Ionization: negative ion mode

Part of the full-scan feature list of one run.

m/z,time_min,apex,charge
685.059,6.85,6.1e0,-
492.098,6.87,9.1e0,-
117.929,6.89,7.5e0,-
143.901,6.92,1.6e1,-
246.856,6.92,1.0e1,-
270.863,6.92,1.0e1,-
100.935,6.94,1.1e1,-
734.291,6.94,9.4e0,-
176.852,6.95,1.7e1,-
100.932,6.95,1.0e1,-
148.900,6.97,1.3e1,-
222.816,6.99,3.0e0,-
180.857,7.01,9.1e0,-
401.808,7.01,9.1e0,-
444.721,7.01,5.1e0,-
144.900,7.02,1.8e1,-
439.235,7.02,1.0e1,-
104.929,7.02,5.1e0,-
147.893,7.02,4.1e0,-
246.936,7.06,1.5e1,-
148.904,7.06,1.2e1,-
496.748,7.06,5.3e0,-
261.831,7.07,8.1e0,-
250.944,7.09,1.9e1,-
101.967,7.09,1.1e1,-
306.796,7.11,1.0e1,-
178.846,7.12,1.4e1,-
613.278,7.12,1.3e1,-
499.148,7.12,1.1e1,-
307.777,7.12,9.2e0,-
117.927,7.14,1.0e1,-
448.669,7.18,3.0e0,-
262.820,7.19,1.1e1,-
118.924,7.19,3.0e0,-
190.885,7.21,1.0e1,-
188.886,7.21,5.1e0,-
214.839,7.21,4.1e0,-
174.856,7.23,1.1e1,-
310.788,7.23,5.4e0,-
104.931,7.24,6.1e0,-
112.983,7.28,5.1e0,-
175.865,7.29,7.1e0,-
189.886,7.29,7.1e0,-
232.814,7.33,4.1e0,-
303.785,7.35,1.1e1,-
143.900,7.36,1.8e1,-
103.920,7.36,8.1e0,-
250.948,7.38,1.5e1,-
485.245,7.40,1.1e1,-
137.011,7.40,1.1e1,-
220.830,7.41,8.7e0,-
184.891,7.41,5.1e0,-
112.988,7.41,3.0e0,-
115.921,7.43,2.3e1,-
145.898,7.43,1.5e1,-
188.882,7.46,9.1e0,-
250.945,7.50,1.4e1,-
308.784,7.50,1.1e1,-
218.830,7.50,6.9e0,-
216.821,7.50,5.1e0,-
587.157,7.52,1.1e1,-
178.839,7.52,9.6e0,-
488.251,7.52,6.1e0,-
142.893,7.53,1.8e1,-
501.164,7.53,8.1e0,-
154.944,7.53,6.1e0,-
100.930,7.55,1.1e1,-
112.984,7.55,7.0e0,-
246.938,7.57,1.4e1,-
689.348,7.57,1.3e1,-
496.739,7.57,8.1e0,-
261.821,7.57,8.0e0,-
303.787,7.58,8.1e0,-
134.895,7.58,6.1e0,-
689.057,7.58,6.1e0,-
189.882,7.60,6.1e0,-
457.795,7.60,5.1e0,-
143.897,7.62,2.0e1,-
439.233,7.62,1.3e1,-
242.859,7.62,1.0e1,-
100.935,7.62,1.0e1,-
146.936,7.63,9.8e0,-
144.894,7.65,2.3e1,-
487.246,7.65,8.1e0,-
220.832,7.65,7.1e0,-
485.238,7.67,2.5e1,-
304.791,7.67,1.3e1,-
611.351,7.67,1.2e1,-
687.049,7.67,8.1e0,-
317.871,7.67,3.0e0,-
140.903,7.70,1.8e1,-
250.941,7.70,1.1e1,-
174.861,7.70,9.1e0,-
118.926,7.70,9.1e0,-
316.756,7.70,7.1e0,-
340.865,7.70,5.4e0,-
102.944,7.72,1.5e1,-
302.788,7.72,1.1e1,-
192.884,7.74,5.0e0,-
300.786,7.77,9.1e0,-
